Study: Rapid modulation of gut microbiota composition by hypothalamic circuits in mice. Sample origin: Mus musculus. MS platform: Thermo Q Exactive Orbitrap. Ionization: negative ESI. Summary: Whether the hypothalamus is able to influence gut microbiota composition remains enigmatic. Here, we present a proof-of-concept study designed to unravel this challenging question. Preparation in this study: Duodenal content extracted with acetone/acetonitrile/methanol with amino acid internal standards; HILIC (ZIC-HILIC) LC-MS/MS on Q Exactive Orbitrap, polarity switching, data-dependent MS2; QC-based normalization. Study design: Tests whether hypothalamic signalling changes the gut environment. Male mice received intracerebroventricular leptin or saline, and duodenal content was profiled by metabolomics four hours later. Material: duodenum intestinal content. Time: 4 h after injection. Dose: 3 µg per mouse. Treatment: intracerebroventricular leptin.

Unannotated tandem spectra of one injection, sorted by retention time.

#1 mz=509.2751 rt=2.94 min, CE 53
peakList <- data.frame(mz = c(58.049, 59.014, 71.014, 72.993, 226.116, 466.653, 509.276),
  intensity = c(427, 625, 1000, 884, 428, 492, 734))

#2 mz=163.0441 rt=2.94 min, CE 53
peakList <- data.frame(mz = c(66.636, 87.185, 88.833, 88.838, 91.992, 102.802, 106.545, 121.067),
  intensity = c(725, 898, 772, 673, 1000, 700, 774, 703))

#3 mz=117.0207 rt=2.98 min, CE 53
peakList <- data.frame(mz = c(73.030, 91.989, 91.995, 99.010, 117.021),
  intensity = c(1000, 122, 90, 97, 264))

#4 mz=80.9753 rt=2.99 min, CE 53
peakList <- data.frame(mz = c(56.695, 57.347, 72.267, 74.149),
  intensity = c(770, 732, 1000, 953))

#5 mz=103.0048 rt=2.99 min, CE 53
peakList <- data.frame(mz = c(54.302, 59.014, 91.198, 91.991),
  intensity = c(173, 1000, 159, 214))

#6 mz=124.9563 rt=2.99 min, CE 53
peakList <- data.frame(mz = c(58.003, 79.958, 91.989, 91.993, 96.961),
  intensity = c(78, 98, 100, 96, 1000))

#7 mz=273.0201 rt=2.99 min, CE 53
peakList <- data.frame(mz = c(66.893, 68.996, 91.991, 174.833),
  intensity = c(208, 1000, 594, 255))

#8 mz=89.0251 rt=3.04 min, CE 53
peakList <- data.frame(mz = c(71.014, 87.009, 89.025),
  intensity = c(27, 20, 1000))

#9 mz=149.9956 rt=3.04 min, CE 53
peakList <- data.frame(mz = c(52.246, 57.153, 57.398, 60.252, 98.379, 106.006, 125.508, 137.909, 149.997),
  intensity = c(290, 343, 301, 316, 345, 730, 362, 338, 1000))

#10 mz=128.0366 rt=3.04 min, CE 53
peakList <- data.frame(mz = c(57.976, 61.074, 68.374, 73.716, 79.287, 90.572, 104.505, 128.037),
  intensity = c(84, 54, 55, 60, 57, 76, 67, 1000))

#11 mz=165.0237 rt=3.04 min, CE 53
peakList <- data.frame(mz = c(79.958, 80.966, 91.992),
  intensity = c(117, 1000, 43))

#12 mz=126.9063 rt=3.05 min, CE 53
peakList <- data.frame(mz = c(54.963, 57.960, 60.034, 82.947, 85.912, 91.990, 110.914, 126.906),
  intensity = c(9, 11, 11, 54, 10, 47, 9, 1000))

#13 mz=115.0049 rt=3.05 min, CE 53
peakList <- data.frame(mz = c(61.887, 65.040, 71.014, 90.074, 91.992),
  intensity = c(302, 294, 431, 351, 1000))

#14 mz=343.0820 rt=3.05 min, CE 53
peakList <- data.frame(mz = c(61.913, 68.892, 79.017, 79.958, 91.991, 95.953, 110.977, 250.747, 332.128),
  intensity = c(51, 60, 56, 923, 224, 145, 1000, 68, 63))

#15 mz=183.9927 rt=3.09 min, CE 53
peakList <- data.frame(mz = c(58.922, 68.996, 69.999, 76.873, 91.990, 112.987, 113.991),
  intensity = c(61, 1000, 611, 55, 112, 103, 269))

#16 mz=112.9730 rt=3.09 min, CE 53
peakList <- data.frame(mz = c(68.996, 81.954, 112.973),
  intensity = c(1000, 209, 155))

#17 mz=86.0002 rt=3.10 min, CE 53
peakList <- data.frame(mz = c(69.308, 75.513, 86.000),
  intensity = c(96, 97, 1000))

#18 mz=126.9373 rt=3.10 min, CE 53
peakList <- data.frame(mz = c(82.946),
  intensity = c(1000))

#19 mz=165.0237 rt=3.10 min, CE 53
peakList <- data.frame(mz = c(59.368, 65.158, 68.996, 80.679, 91.992, 92.416, 102.477, 124.533),
  intensity = c(217, 215, 812, 240, 1000, 207, 222, 215))

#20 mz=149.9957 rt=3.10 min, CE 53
peakList <- data.frame(mz = c(52.341, 53.405, 54.108, 57.328, 58.115, 58.352, 59.874, 132.277, 146.683),
  intensity = c(769, 864, 857, 894, 771, 727, 786, 1000, 989))

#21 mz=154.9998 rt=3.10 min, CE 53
peakList <- data.frame(mz = c(59.888, 70.008, 88.899, 91.991),
  intensity = c(667, 848, 639, 1000))

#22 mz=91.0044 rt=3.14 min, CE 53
peakList <- data.frame(mz = c(54.187, 58.238, 80.496),
  intensity = c(884, 1000, 953))

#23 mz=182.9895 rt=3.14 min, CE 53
peakList <- data.frame(mz = c(68.996, 112.987),
  intensity = c(1000, 237))

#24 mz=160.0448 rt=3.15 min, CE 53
peakList <- data.frame(mz = c(115.248, 160.045),
  intensity = c(497, 1000))

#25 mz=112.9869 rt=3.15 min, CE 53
peakList <- data.frame(mz = c(68.996, 81.954),
  intensity = c(1000, 215))

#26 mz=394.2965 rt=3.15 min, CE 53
peakList <- data.frame(mz = c(51.011, 83.039, 122.053, 159.987, 180.022, 199.211, 388.236),
  intensity = c(772, 666, 961, 743, 737, 741, 1000))

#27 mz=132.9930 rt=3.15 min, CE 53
peakList <- data.frame(mz = c(61.067, 68.996, 78.869, 91.990, 112.987),
  intensity = c(113, 1000, 110, 158, 234))

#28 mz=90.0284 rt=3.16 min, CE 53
peakList <- data.frame(mz = c(57.155, 60.625, 61.091, 79.696, 90.028),
  intensity = c(215, 239, 224, 293, 1000))

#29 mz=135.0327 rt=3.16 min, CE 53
peakList <- data.frame(mz = c(55.997, 64.899, 65.014, 89.025, 91.991, 92.026, 103.098, 135.033),
  intensity = c(209, 221, 325, 740, 379, 1000, 234, 518))

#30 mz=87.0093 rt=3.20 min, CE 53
peakList <- data.frame(mz = c(52.457, 62.603, 63.966, 77.344, 83.659, 84.681, 87.009),
  intensity = c(398, 535, 502, 434, 405, 468, 1000))

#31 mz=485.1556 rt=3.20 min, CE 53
peakList <- data.frame(mz = c(79.958, 80.966, 91.991, 95.953, 96.961, 110.977, 327.785),
  intensity = c(879, 42, 69, 204, 81, 1000, 42))

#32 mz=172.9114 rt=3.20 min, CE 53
peakList <- data.frame(mz = c(91.993, 108.118, 126.906, 168.002),
  intensity = c(197, 189, 1000, 189))

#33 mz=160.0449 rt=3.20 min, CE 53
peakList <- data.frame(mz = c(77.702, 78.727, 134.463),
  intensity = c(1000, 852, 925))

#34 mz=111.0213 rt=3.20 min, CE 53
peakList <- data.frame(mz = c(79.958, 80.966, 95.953),
  intensity = c(1000, 70, 216))

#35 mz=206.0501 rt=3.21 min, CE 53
peakList <- data.frame(mz = c(59.375, 79.408, 79.733, 96.148, 194.067),
  intensity = c(881, 804, 764, 959, 1000))

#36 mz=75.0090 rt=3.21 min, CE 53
peakList <- data.frame(mz = c(54.300, 71.086, 75.009),
  intensity = c(270, 250, 1000))

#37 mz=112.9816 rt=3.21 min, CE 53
peakList <- data.frame(mz = c(68.996, 81.954, 97.949),
  intensity = c(1000, 252, 49))

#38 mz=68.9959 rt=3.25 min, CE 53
peakList <- data.frame(mz = c(60.004, 63.121),
  intensity = c(1000, 862))

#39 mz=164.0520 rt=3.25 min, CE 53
peakList <- data.frame(mz = c(59.524, 63.600, 71.572, 91.989, 126.559),
  intensity = c(581, 630, 740, 1000, 704))

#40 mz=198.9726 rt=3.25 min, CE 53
peakList <- data.frame(mz = c(59.014, 81.954, 82.962, 83.916, 91.993, 98.957, 99.010, 108.979, 180.964, 198.974),
  intensity = c(1000, 206, 333, 141, 230, 488, 396, 145, 284, 642))

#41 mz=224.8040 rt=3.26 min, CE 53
peakList <- data.frame(mz = c(91.989, 91.994, 109.090, 126.907, 145.176, 195.930, 224.804),
  intensity = c(64, 52, 48, 1000, 42, 48, 252))

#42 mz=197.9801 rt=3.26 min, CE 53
peakList <- data.frame(mz = c(59.014, 60.017, 79.958, 80.966, 96.961, 100.013, 179.969, 197.980),
  intensity = c(719, 545, 381, 896, 611, 229, 485, 1000))

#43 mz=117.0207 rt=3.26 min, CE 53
peakList <- data.frame(mz = c(72.993, 75.009, 75.929, 91.990, 92.943),
  intensity = c(852, 508, 564, 1000, 561))

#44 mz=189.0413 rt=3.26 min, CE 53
peakList <- data.frame(mz = c(89.929, 91.991, 129.021, 138.182),
  intensity = c(409, 1000, 548, 452))

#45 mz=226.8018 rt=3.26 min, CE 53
peakList <- data.frame(mz = c(82.956, 91.992, 126.907, 226.802),
  intensity = c(69, 99, 1000, 256))

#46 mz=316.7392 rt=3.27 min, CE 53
peakList <- data.frame(mz = c(62.016, 62.019, 91.988, 91.993, 126.907, 176.830, 316.740),
  intensity = c(104, 82, 133, 201, 1000, 93, 247))

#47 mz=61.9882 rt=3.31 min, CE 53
peakList <- data.frame(mz = c(61.988),
  intensity = c(1000))

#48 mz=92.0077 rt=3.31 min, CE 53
peakList <- data.frame(mz = c(55.086, 64.899, 74.937),
  intensity = c(757, 759, 1000))

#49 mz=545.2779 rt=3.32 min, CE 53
peakList <- data.frame(mz = c(79.958, 80.966, 91.993, 96.961, 545.279),
  intensity = c(430, 44, 67, 1000, 522))

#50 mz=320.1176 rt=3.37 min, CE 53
peakList <- data.frame(mz = c(79.958, 80.966, 106.982, 124.009, 320.118),
  intensity = c(1000, 102, 91, 81, 267))

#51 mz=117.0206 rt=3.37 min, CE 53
peakList <- data.frame(mz = c(73.030, 91.993, 99.010, 117.021),
  intensity = c(1000, 227, 69, 259))

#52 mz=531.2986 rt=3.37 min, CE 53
peakList <- data.frame(mz = c(59.036, 79.958, 91.989, 95.953, 96.961, 531.300),
  intensity = c(44, 585, 84, 169, 1000, 871))

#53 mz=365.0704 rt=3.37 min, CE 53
peakList <- data.frame(mz = c(79.958, 86.903, 91.988, 91.994, 106.044, 121.031, 149.062, 160.055, 164.082, 241.124, 267.103, 285.115, 311.729, 365.072),
  intensity = c(518, 80, 179, 243, 180, 377, 194, 104, 99, 1000, 320, 207, 84, 370))

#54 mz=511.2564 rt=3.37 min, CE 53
peakList <- data.frame(mz = c(79.958, 80.966, 91.993, 106.982, 124.008, 511.256),
  intensity = c(1000, 111, 60, 90, 49, 667))

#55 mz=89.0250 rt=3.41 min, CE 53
peakList <- data.frame(mz = c(71.014, 80.074, 84.877, 87.009, 89.025),
  intensity = c(44, 9, 9, 26, 1000))

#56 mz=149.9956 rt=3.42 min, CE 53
peakList <- data.frame(mz = c(54.012, 71.024, 74.039, 91.993, 106.006, 149.996),
  intensity = c(357, 438, 442, 471, 1000, 820))

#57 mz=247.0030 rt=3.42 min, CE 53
peakList <- data.frame(mz = c(91.991, 96.961, 109.018, 124.042, 149.910, 167.035, 167.047),
  intensity = c(156, 92, 1000, 187, 52, 53, 248))

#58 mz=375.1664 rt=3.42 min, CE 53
peakList <- data.frame(mz = c(55.019, 75.009, 85.030, 106.077, 231.093, 276.844, 375.167),
  intensity = c(445, 818, 478, 336, 312, 305, 1000))

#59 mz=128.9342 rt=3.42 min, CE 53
peakList <- data.frame(mz = c(51.641, 52.163, 59.667, 60.400, 64.137, 84.944, 124.891),
  intensity = c(153, 168, 224, 193, 173, 1000, 192))

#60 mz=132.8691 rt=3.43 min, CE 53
peakList <- data.frame(mz = c(58.557, 60.348, 62.795, 67.322, 68.996, 87.279, 112.988, 132.869),
  intensity = c(130, 138, 145, 132, 919, 149, 181, 1000))

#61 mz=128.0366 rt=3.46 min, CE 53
peakList <- data.frame(mz = c(51.191, 66.830, 70.283, 91.994, 111.274, 121.408, 128.037),
  intensity = c(116, 103, 98, 127, 137, 113, 1000))

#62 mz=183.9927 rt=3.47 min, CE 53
peakList <- data.frame(mz = c(50.070, 52.063, 65.042, 68.996, 69.999, 112.987, 113.047, 113.990),
  intensity = c(43, 40, 49, 1000, 449, 102, 52, 161))

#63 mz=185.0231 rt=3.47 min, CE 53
peakList <- data.frame(mz = c(68.996, 91.993, 110.942, 147.113, 150.833),
  intensity = c(1000, 597, 387, 438, 346))
